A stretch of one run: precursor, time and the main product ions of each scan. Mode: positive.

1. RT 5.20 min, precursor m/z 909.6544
[909.4447,19]
[909.6509,999]

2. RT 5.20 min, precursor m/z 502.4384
[334.2437,999]
[335.2477,310]
[358.1970,36]
[365.2057,41]
[407.1247,60]
[446.3736,965]
[447.3747,343]
[499.3571,48]
[500.3791,28]
[502.4384,196]

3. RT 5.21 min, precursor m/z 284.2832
[95.0563,53]
[102.0634,53]
[134.0705,299]
[240.2551,87]
[282.2105,519]
[284.2830,999]

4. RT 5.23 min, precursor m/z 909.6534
[116.0244,21]
[909.6536,999]

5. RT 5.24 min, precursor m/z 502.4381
[111.0894,29]
[334.2440,999]
[335.2466,227]
[336.2572,34]
[365.2136,47]
[374.2780,28]
[381.2942,81]
[446.3741,719]
[447.3773,253]
[448.3830,63]
[499.3628,49]
[502.4402,270]

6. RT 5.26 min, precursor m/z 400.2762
[81.0374,39]
[95.0570,57]
[116.0478,48]
[167.0490,45]
[287.1101,42]
[362.2475,110]
[398.2192,39]
[398.2824,45]
[400.2758,999]

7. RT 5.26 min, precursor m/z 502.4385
[121.0380,41]
[149.1107,39]
[334.2442,999]
[335.2472,223]
[374.2769,38]
[381.3015,50]
[446.3748,601]
[447.3745,230]
[448.3771,73]
[500.4207,80]
[502.4379,270]

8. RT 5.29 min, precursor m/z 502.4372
[334.2432,999]
[335.2473,316]
[336.2493,77]
[445.3643,77]
[446.3725,814]
[447.3762,272]
[448.3770,50]
[499.3736,55]
[500.3453,49]
[500.4006,72]
[502.4380,165]

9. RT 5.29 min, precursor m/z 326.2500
[110.0814,38]
[158.0495,100]
[172.0675,656]
[173.0642,79]
[256.2522,41]
[282.3026,55]
[324.1682,47]
[326.2499,999]

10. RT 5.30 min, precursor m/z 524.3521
[116.0245,16]
[187.0941,17]
[264.0918,91]
[265.0996,126]
[266.1002,20]
[276.0938,31]
[290.1081,52]
[291.1115,19]
[304.1179,9]
[305.1312,18]
[318.1482,12]
[319.1518,18]
[332.1604,38]
[344.1576,9]
[345.1614,13]
[387.2201,19]
[450.2763,17]
[463.2977,22]
[464.3042,11]
[521.3521,20]
[522.3663,11]
[522.5919,17]
[524.3544,999]

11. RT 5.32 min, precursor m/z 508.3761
[99.0144,333]
[123.0541,136]
[142.9133,244]
[298.2065,569]
[410.3365,742]
[411.3402,364]
[508.3753,999]

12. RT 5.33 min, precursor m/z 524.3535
[107.0224,6]
[116.0276,8]
[123.0156,6]
[159.0944,6]
[169.0770,6]
[181.0654,5]
[187.0930,9]
[264.0916,136]
[265.0996,115]
[266.0995,17]
[267.1008,7]
[276.0932,20]
[277.0958,6]
[290.1083,65]
[291.1137,14]
[297.0899,11]
[302.1492,6]
[304.1250,21]
[305.1369,15]
[318.1438,27]
[319.1514,22]
[332.1602,39]
[333.1630,14]
[338.1983,5]
[344.1894,6]
[372.1966,5]
[387.2146,14]
[388.2150,6]
[450.2833,10]
[451.2763,5]
[463.3076,8]
[521.3628,8]
[522.3438,9]
[524.3531,999]

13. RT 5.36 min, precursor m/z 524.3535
[116.0268,7]
[187.0942,16]
[262.1156,9]
[264.0919,135]
[265.1003,103]
[266.1020,20]
[276.0938,36]
[290.1094,80]
[291.1107,17]
[302.1423,9]
[304.1265,17]
[305.1287,16]
[318.1435,25]
[319.1506,31]
[332.1571,32]
[333.1618,8]
[344.1596,9]
[370.2053,6]
[372.1942,7]
[386.2065,6]
[387.2167,15]
[388.2135,8]
[450.2841,6]
[463.2958,5]
[522.5931,8]
[524.3535,999]

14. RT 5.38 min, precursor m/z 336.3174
[69.0365,40]
[72.0102,205]
[74.0652,52]
[81.0368,130]
[93.0411,41]
[95.0554,126]
[97.0343,34]
[100.0464,698]
[101.0514,53]
[105.0410,47]
[109.0735,67]
[116.0802,32]
[128.0809,87]
[130.0955,36]
[142.0994,297]
[156.1163,219]
[165.1426,31]
[170.1319,144]
[182.1338,33]
[184.1501,210]
[185.1564,33]
[196.1464,54]
[198.1651,62]
[212.1850,113]
[224.1840,49]
[226.2019,59]
[240.2142,61]
[252.2201,62]
[254.2346,51]
[256.2497,69]
[266.2327,36]
[280.2475,67]
[319.2895,37]
[334.2409,37]
[334.2996,30]
[336.3171,999]

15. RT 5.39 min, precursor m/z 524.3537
[116.0263,8]
[187.0912,12]
[262.1138,10]
[264.0921,113]
[265.0999,82]
[266.1057,14]
[267.0977,8]
[276.0923,36]
[290.1088,60]
[291.1127,7]
[297.0921,10]
[302.1477,9]
[304.1250,19]
[305.1338,10]
[318.1406,13]
[319.1522,19]
[332.1578,25]
[333.1612,13]
[344.1618,6]
[387.2169,14]
[521.3527,6]
[524.3538,999]

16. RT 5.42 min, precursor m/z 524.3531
[187.0930,6]
[264.0922,127]
[265.0990,98]
[266.0976,20]
[276.0925,25]
[290.1096,57]
[291.1128,12]
[292.1086,9]
[302.1482,7]
[304.1279,12]
[305.1328,13]
[306.1379,5]
[318.1417,22]
[319.1515,19]
[332.1589,37]
[333.1624,9]
[372.1964,9]
[387.2164,13]
[522.5972,5]
[524.3533,999]

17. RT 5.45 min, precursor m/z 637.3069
[121.0369,20]
[147.0933,99]
[189.1446,21]
[255.2171,56]
[260.9794,71]
[283.2502,164]
[307.1032,26]
[311.2878,38]
[337.0150,146]
[393.0806,243]
[449.1466,70]
[450.1435,20]
[469.1035,20]
[525.1792,51]
[581.2454,74]
[582.2396,27]
[635.1387,21]
[637.3065,999]

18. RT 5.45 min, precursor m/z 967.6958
[965.7303,17]
[967.6974,999]

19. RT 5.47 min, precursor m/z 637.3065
[147.0943,135]
[193.0602,55]
[211.0731,61]
[260.9730,56]
[283.2515,454]
[284.2483,57]
[311.2811,120]
[337.0167,176]
[393.0793,393]
[449.1562,69]
[525.1877,56]
[581.2394,184]
[582.2462,75]
[633.9219,98]
[635.3311,85]
[635.3815,76]
[637.3086,999]

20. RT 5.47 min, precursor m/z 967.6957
[173.1326,16]
[965.6752,19]
[967.6956,999]

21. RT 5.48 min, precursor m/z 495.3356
[219.1574,57]
[493.2303,62]
[493.3250,46]
[493.3632,40]
[495.3364,999]

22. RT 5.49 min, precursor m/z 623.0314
[269.9234,36]
[287.9352,40]
[289.9315,48]
[291.9265,38]
[329.9496,38]
[331.9448,108]
[351.9525,83]
[353.9477,44]
[393.9635,197]
[413.9708,129]
[415.9676,128]
[455.9829,180]
[457.9800,56]
[475.9897,190]
[477.9857,350]
[540.0043,884]
[541.0069,106]
[558.0160,304]
[623.0314,999]

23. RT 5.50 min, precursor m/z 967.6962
[123.0123,26]
[965.7010,40]
[967.6968,999]

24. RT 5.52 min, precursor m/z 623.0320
[269.9247,39]
[287.9367,43]
[289.9323,59]
[291.9277,38]
[311.9361,40]
[329.9497,37]
[331.9441,119]
[333.9403,40]
[351.9512,81]
[353.9477,49]
[373.9565,38]
[393.9648,199]
[413.9713,134]
[415.9659,126]
[455.9832,181]
[457.9808,66]
[475.9899,205]
[477.9859,378]
[478.9855,41]
[540.0039,894]
[541.0072,108]
[558.0156,309]
[623.0316,999]

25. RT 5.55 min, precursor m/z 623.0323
[125.9655,41]
[269.9234,44]
[287.9355,39]
[289.9323,67]
[291.9265,41]
[311.9375,38]
[329.9492,47]
[331.9449,127]
[333.9400,38]
[351.9525,88]
[353.9477,40]
[373.9564,37]
[393.9644,226]
[413.9721,151]
[415.9665,130]
[455.9836,199]
[457.9800,65]
[475.9898,220]
[477.9865,371]
[478.9863,36]
[540.0041,914]
[541.0089,105]
[558.0154,309]
[559.0209,39]
[623.0314,999]

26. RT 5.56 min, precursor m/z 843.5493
[203.1140,40]
[440.1395,42]
[503.2437,398]
[504.2386,158]
[505.2539,52]
[521.2487,90]
[565.2429,999]
[566.2448,312]
[567.2402,80]
[841.5306,66]
[843.5483,112]

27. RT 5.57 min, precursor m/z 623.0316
[125.9656,38]
[269.9243,50]
[287.9359,45]
[289.9313,78]
[290.9147,52]
[291.9262,39]
[329.9485,42]
[331.9448,121]
[333.9386,46]
[351.9520,84]
[353.9471,39]
[373.9582,42]
[391.9687,42]
[393.9641,231]
[395.9618,40]
[413.9709,141]
[415.9672,144]
[455.9836,199]
[457.9790,66]
[475.9901,216]
[477.9852,384]
[478.9831,42]
[540.0041,901]
[541.0052,109]
[558.0156,324]
[559.0145,42]
[623.0318,999]

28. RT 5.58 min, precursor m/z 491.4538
[149.1103,23]
[182.1683,20]
[210.1680,999]
[211.1721,161]
[227.1968,171]
[228.1984,38]
[489.3831,30]

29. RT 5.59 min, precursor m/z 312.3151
[144.1177,49]
[228.2245,60]
[256.2467,82]
[310.2378,51]
[310.2993,213]
[312.3154,999]

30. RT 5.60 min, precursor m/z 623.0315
[269.9240,45]
[287.9351,47]
[289.9319,80]
[290.9156,46]
[329.9475,44]
[331.9451,133]
[333.9413,42]
[351.9518,89]
[353.9471,49]
[373.9551,37]
[393.9636,223]
[395.9598,42]
[413.9712,153]
[415.9670,133]
[455.9824,194]
[457.9787,64]
[475.9908,236]
[477.9861,377]
[478.9835,49]
[540.0042,987]
[541.0079,121]
[558.0151,325]
[559.0190,39]
[623.0315,999]

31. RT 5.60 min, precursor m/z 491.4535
[163.1259,30]
[210.1678,999]
[211.1718,136]
[227.1958,186]
[228.1916,28]
[474.4257,28]
[489.3575,29]
[489.4032,23]

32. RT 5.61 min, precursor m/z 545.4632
[209.0581,51]
[359.7158,61]
[487.4034,41]
[513.4415,58]
[543.4291,69]
[545.4625,999]

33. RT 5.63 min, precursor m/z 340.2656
[119.0577,35]
[158.0511,223]
[172.0664,550]
[173.0748,59]
[209.0612,39]
[256.2479,64]
[338.1837,57]
[338.2717,49]
[338.3323,142]
[340.2646,999]

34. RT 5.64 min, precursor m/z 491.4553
[210.1681,999]
[211.1724,109]
[227.1958,149]
[228.2008,38]
[474.4254,56]
[489.3780,25]

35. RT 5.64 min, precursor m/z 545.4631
[183.0421,19]
[264.1784,28]
[361.2271,16]
[513.4359,71]
[514.4385,32]
[543.4348,40]
[545.4634,999]

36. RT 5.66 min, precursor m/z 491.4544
[210.1684,999]
[211.1705,144]
[227.1969,175]
[228.1980,23]
[474.4274,34]
[488.3046,24]
[489.3533,21]
[491.4505,28]

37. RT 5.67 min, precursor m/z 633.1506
[73.0124,22]
[91.0266,33]
[123.0148,31]
[223.0466,50]
[224.0497,61]
[225.0444,60]
[226.0284,33]
[266.9883,42]
[281.0348,26]
[282.0396,31]
[283.0350,36]
[284.9944,72]
[285.9977,57]
[286.9984,42]
[287.9959,28]
[299.0498,31]
[300.0509,51]
[301.0482,118]
[343.0057,22]
[355.0628,143]
[356.0653,116]
[357.0613,173]
[358.0569,70]
[359.0673,24]
[360.0202,21]
[361.0177,65]
[362.0197,25]
[372.0950,37]
[373.0956,29]
[374.0921,19]
[431.0792,35]
[581.2441,37]
[630.4165,25]
[630.4644,21]
[631.4810,28]
[633.1497,999]

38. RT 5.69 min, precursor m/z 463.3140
[148.9999,50]
[193.0697,53]
[241.0761,69]
[313.1766,93]
[461.2732,49]
[463.3145,999]

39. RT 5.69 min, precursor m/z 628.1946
[73.0132,65]
[149.0232,61]
[167.0350,70]
[223.0478,449]
[224.0496,139]
[225.0288,254]
[226.0297,50]
[266.9847,90]
[267.9839,27]
[269.2313,29]
[281.0399,105]
[282.0413,30]
[283.2509,46]
[284.9984,379]
[285.9938,91]
[286.9963,66]
[297.0716,41]
[297.2647,31]
[299.0503,436]
[300.0500,70]
[301.0475,45]
[303.0082,39]
[341.0102,76]
[355.0614,999]
[356.0649,355]
[357.0598,197]
[359.0192,214]
[360.0216,93]
[361.0180,80]
[371.0938,203]
[372.0911,96]
[373.0851,60]
[374.0780,31]
[429.0833,110]
[430.0897,54]
[625.0348,95]

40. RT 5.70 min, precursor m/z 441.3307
[81.0371,124]
[93.0408,58]
[95.0556,188]
[107.0568,139]
[109.0721,150]
[119.0593,59]
[121.0734,83]
[123.0898,170]
[133.0753,40]
[135.0925,98]
[137.0710,48]
[137.1075,54]
[147.0952,40]
[149.0729,71]
[149.1090,350]
[151.0522,50]
[161.1124,70]
[163.0891,45]
[163.1259,53]
[165.0700,999]
[166.0734,98]
[175.0892,37]
[177.0719,88]
[177.1440,64]
[179.0875,37]
[191.0864,92]
[201.1082,43]
[203.0863,74]
[203.1269,41]
[205.1046,199]
[205.1760,114]
[217.1070,62]
[219.1216,38]
[231.1247,67]
[232.1258,37]
[341.2383,39]

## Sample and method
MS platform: impact HD
Run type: pooled QC
Data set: Moorena bouillonii extracts
